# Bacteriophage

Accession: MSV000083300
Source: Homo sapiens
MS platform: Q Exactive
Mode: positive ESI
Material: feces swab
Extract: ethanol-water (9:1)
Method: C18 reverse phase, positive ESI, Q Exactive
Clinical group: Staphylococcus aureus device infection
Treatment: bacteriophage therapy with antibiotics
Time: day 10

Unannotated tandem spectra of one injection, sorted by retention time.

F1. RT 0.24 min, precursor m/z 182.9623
**TOP [over 70%]** 134.9990, 162.9941
**HIGH [30 to 70%]** 153.0097
**MID [10 to 30%]** 172.9783
**LOW [up to 10%]** 116.9883, 144.9832

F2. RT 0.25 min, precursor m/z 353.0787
**TOP [over 70%]** 229.0049, 335.0315
**HIGH [30 to 70%]** 241.0042
**MID [10 to 30%]** 247.0164, 259.0159, 271.0154, 275.0104, 289.0252
**LOW [up to 10%]** 205.0057, 210.9940, 214.9880, 218.9846, 232.9996, 244.9997, 256.9992, 307.0374, 317.0199

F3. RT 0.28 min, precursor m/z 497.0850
**TOP [over 70%]** 255.0206, 267.0202
**HIGH [30 to 70%]** 229.0047, 241.0049, 285.0312, 297.0315, 345.0526, 405.0746
**MID [10 to 30%]** 112.8963, 243.0197, 247.0160, 259.0161, 271.0153, 273.0304, 289.0265, 303.0416, 315.0418, 327.0418, 331.0392, 335.0312, 343.0372, 357.0526, 361.0466, 363.0642, 391.0595
**LOW [up to 10%]** 75.9099, 109.0262, 220.7952, 222.9929, 225.0095, 237.0107, 275.0121, 451.0832

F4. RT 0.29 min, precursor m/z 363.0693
**TOP [over 70%]** 363.0690
**HIGH [30 to 70%]** 261.0314
**MID [10 to 30%]** 243.0210, 257.0361, 269.0359, 273.0313
**LOW [up to 10%]** 143.0188, 155.0188, 162.9940, 184.0146, 189.0087, 215.0248, 219.0193, 229.0058, 231.0011, 233.0365, 237.0288, 241.0058, 242.9984, 243.0722, 247.0158, 255.0199, 259.0136, 261.0767, 273.1447, 275.0504, 287.0458, 289.0253, 291.0407, 303.0411, 317.0561

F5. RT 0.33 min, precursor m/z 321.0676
**TOP [over 70%]** 219.0354
**HIGH [30 to 70%]** 201.0246
**MID [10 to 30%]** 213.0246, 231.0353
**LOW [up to 10%]** 155.0190, 173.0295, 249.0463, 261.0466, 321.0676

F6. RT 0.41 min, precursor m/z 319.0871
**TOP [over 70%]** 217.0561
**HIGH [30 to 70%]** 199.0454
**MID [10 to 30%]** 211.0457, 229.0563
**LOW [up to 10%]** 70.0656, 155.0196, 173.0293, 173.0659, 175.0455, 247.0673, 301.0779

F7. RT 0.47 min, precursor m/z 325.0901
**TOP [over 70%]** 325.0897
**LOW [up to 10%]** 51.0354, 65.0495, 81.0340, 81.0705, 84.0811, 85.0286, 97.0286, 99.9099, 127.0390, 157.8703, 185.0413, 266.1011, 284.1360, 307.1294, 307.1670, 316.1974

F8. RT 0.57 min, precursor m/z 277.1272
**TOP [over 70%]** 259.1156, 277.1250
**LOW [up to 10%]** 84.0809, 171.0555

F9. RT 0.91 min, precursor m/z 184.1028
**TOP [over 70%]** 184.1030
**MID [10 to 30%]** 138.0916, 166.0497
**LOW [up to 10%]** 64.9918, 98.0602, 138.0547, 161.0123, 166.0862

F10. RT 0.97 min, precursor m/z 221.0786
**TOP [over 70%]** 221.0757
**MID [10 to 30%]** 84.9597, 90.9766, 97.0289, 123.0419, 161.0595, 175.0752, 203.0594
**LOW [up to 10%]** 61.9691, 77.0337, 115.0746, 174.9840, 179.0711, 206.0700

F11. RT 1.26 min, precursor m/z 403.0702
**TOP [over 70%]** 239.0231, 257.0340
**MID [10 to 30%]** 221.0123, 403.0722
**LOW [up to 10%]** 68.0380, 262.0383, 303.9672

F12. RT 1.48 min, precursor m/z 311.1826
**TOP [over 70%]** 311.1838
**LOW [up to 10%]** 128.8573, 146.1891, 173.0212, 295.9662

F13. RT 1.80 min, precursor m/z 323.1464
**TOP [over 70%]** 323.1462
**MID [10 to 30%]** 305.1369
**LOW [up to 10%]** 84.0806, 137.1542, 149.0122, 203.0108

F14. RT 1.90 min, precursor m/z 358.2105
**TOP [over 70%]** 358.2106
**HIGH [30 to 70%]** 87.0443
**MID [10 to 30%]** 175.0964
**LOW [up to 10%]** 55.9243, 135.1460, 175.9135

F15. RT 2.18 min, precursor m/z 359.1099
**TOP [over 70%]** 359.1115
**MID [10 to 30%]** 162.0287
**LOW [up to 10%]** 123.0437

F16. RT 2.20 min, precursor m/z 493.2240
**TOP [over 70%]** 493.2306
**MID [10 to 30%]** 205.0474, 419.1877
**LOW [up to 10%]** 101.1168, 115.1080, 147.8815, 157.9605, 164.0575, 218.2323, 439.3767, 482.4851, 483.0082

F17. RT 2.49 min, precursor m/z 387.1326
**TOP [over 70%]** 231.0543
**HIGH [30 to 70%]** 249.0648, 387.1327
**MID [10 to 30%]** 213.0436

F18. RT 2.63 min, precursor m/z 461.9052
**TOP [over 70%]** 72.0811
**MID [10 to 30%]** 58.0657, 461.9064
**LOW [up to 10%]** 289.9438

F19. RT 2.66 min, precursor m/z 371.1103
**TOP [over 70%]** 371.1114
**LOW [up to 10%]** 63.9609, 68.9776, 83.0496, 84.0811, 89.0602, 137.0970, 149.0603, 150.0633, 161.0962, 165.0915, 353.2066

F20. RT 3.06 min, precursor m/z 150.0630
**TOP [over 70%]** 106.0367, 150.0628
**MID [10 to 30%]** 105.0334

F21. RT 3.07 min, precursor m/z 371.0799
**TOP [over 70%]** 197.0123
**HIGH [30 to 70%]** 215.0229, 267.0543, 371.0804
**MID [10 to 30%]** 179.0016, 265.0160, 283.0266, 285.0646
**LOW [up to 10%]** 56.9653, 105.0336, 150.9843, 212.9845, 239.0004

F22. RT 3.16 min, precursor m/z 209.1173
**TOP [over 70%]** 99.0442, 149.0600, 151.1120, 209.1159
**HIGH [30 to 70%]** 71.0496, 81.0701, 93.0700, 99.0805, 107.0857, 109.0649, 109.1014, 111.0442, 111.0805, 121.0650, 121.1012, 123.0805, 125.0598, 133.1013, 149.0961, 153.0911, 163.1120, 173.1328, 177.0547, 191.1068, 191.1429
**MID [10 to 30%]** 55.0184, 83.0494, 93.0336, 95.0492, 95.0856, 106.0416, 119.0857, 131.0855, 135.1169, 145.1012, 149.1327

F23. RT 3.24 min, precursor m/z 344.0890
**TOP [over 70%]** 329.0663
**HIGH [30 to 70%]** 344.0896

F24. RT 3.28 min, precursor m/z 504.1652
**TOP [over 70%]** 307.1206
**MID [10 to 30%]** 279.1255, 504.1661
**LOW [up to 10%]** 263.0949, 292.0972, 367.1052

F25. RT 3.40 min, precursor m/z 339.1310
**TOP [over 70%]** 339.1325
**MID [10 to 30%]** 323.1016, 324.1088
**LOW [up to 10%]** 149.0578, 265.1415, 293.1000, 294.1027, 295.1060, 307.1054, 309.0841, 322.0984

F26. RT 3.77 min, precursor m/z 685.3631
**TOP [over 70%]** 197.0124, 411.2209, 447.1698
**HIGH [30 to 70%]** 215.0229, 295.0856, 429.2323, 447.2411, 465.2523
**MID [10 to 30%]** 179.0017, 313.0973, 393.2104, 465.1791, 685.3607
**LOW [up to 10%]** 50.9649, 56.9655, 215.0410, 217.9241, 237.0438, 337.1259, 483.2656

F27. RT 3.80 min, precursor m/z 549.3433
**TOP [over 70%]** 300.1835
**HIGH [30 to 70%]** 299.1759, 549.3435
**MID [10 to 30%]** 301.1907, 424.2601, 425.2672
**LOW [up to 10%]** 426.2736

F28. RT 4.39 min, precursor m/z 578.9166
**TOP [over 70%]** 265.0501, 372.8224
**HIGH [30 to 70%]** 147.0443
**MID [10 to 30%]** 189.0912, 237.0549, 391.9547
**LOW [up to 10%]** 390.9465, 560.9067

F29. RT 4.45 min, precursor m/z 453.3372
**TOP [over 70%]** 189.1641, 201.1640, 205.1591
**HIGH [30 to 70%]** 95.0856, 109.1013, 119.0857, 121.1014, 145.1015, 159.1171, 175.1482, 187.1485, 203.1799, 407.3316, 453.3400
**MID [10 to 30%]** 81.0702, 93.0701, 105.0700, 107.0858, 123.1169, 131.0856, 133.1013, 135.1169, 147.1171, 149.1324, 161.1324, 163.1117, 163.1484, 173.1328, 177.1641, 185.1330, 191.1797, 199.1490, 215.1795, 219.1743, 425.3430
**LOW [up to 10%]** 67.0548

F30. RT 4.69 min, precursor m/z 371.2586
**TOP [over 70%]** 353.2482, 371.2609
**HIGH [30 to 70%]** 85.0287, 335.2378
**MID [10 to 30%]** 69.0704, 81.0701, 83.0858, 93.0700, 95.0858, 97.1013, 107.0856, 109.1016, 121.1012, 123.0805, 133.1010, 135.1168, 145.1013, 147.1171, 151.1121, 157.1011, 159.1170, 163.1118, 171.1169, 173.1328, 175.1122, 177.1277, 191.1434, 211.1487, 317.2280
**LOW [up to 10%]** 60.0814, 86.0320, 111.1171, 119.0857, 131.0858, 223.1483, 229.1592

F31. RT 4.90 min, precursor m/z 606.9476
**TOP [over 70%]** 372.8223
**HIGH [30 to 70%]** 131.0493, 247.0757, 249.0551
**MID [10 to 30%]** 173.0964, 221.0601, 373.9801, 375.9597, 416.8482
**LOW [up to 10%]** 154.0869, 171.0807, 219.0812, 293.0811, 588.9360

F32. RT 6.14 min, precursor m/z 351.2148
**TOP [over 70%]** 351.2148
**MID [10 to 30%]** 109.1014
**LOW [up to 10%]** 55.0549, 57.0704, 67.0548, 69.0704, 70.0656, 71.0860, 76.9754, 79.0543, 81.0701, 83.0858, 93.0702, 95.0859, 99.0808, 107.0859, 121.1016, 133.1015, 145.1015, 149.0602, 249.1458

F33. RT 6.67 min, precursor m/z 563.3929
**TOP [over 70%]** 207.1357
**MID [10 to 30%]** 124.0494, 165.0891, 207.1010, 249.1462, 251.1261, 267.1573
**LOW [up to 10%]** 266.1492, 337.2375

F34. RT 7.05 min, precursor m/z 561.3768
**TOP [over 70%]** 561.3719
**MID [10 to 30%]** 59.0497, 71.0860, 249.1098, 260.2374
**LOW [up to 10%]** 57.0705, 60.0449, 62.8952, 77.0535, 79.0545, 81.0703, 83.0858, 89.0599, 95.0854, 109.1012, 120.9020, 130.9778, 225.1094, 261.2409, 336.2830, 396.2112, 452.2599

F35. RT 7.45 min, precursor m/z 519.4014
**TOP [over 70%]** 519.4047
**HIGH [30 to 70%]** 235.1310, 319.2253
**LOW [up to 10%]** 57.9683, 99.9134, 110.9246, 269.1601

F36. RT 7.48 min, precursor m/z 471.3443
**TOP [over 70%]** 471.3455
**HIGH [30 to 70%]** 215.1051
**LOW [up to 10%]** 87.8678, 95.8847, 109.9759, 153.0629, 231.0338, 274.1767

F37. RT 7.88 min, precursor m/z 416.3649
**TOP [over 70%]** 151.0756, 416.3655
**MID [10 to 30%]** 150.0678, 191.1069
**LOW [up to 10%]** 152.0836, 164.0834

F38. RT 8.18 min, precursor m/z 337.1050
**TOP [over 70%]** 337.1026
**MID [10 to 30%]** 95.0856
**LOW [up to 10%]** 57.0342, 67.0547, 69.0705, 81.0700, 88.0406, 109.1021, 131.1044, 321.0961

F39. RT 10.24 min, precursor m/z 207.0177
**TOP [over 70%]** 115.9642
**HIGH [30 to 70%]** 133.9747
**MID [10 to 30%]** 184.0017
**LOW [up to 10%]** 116.9720, 156.9908, 165.9911
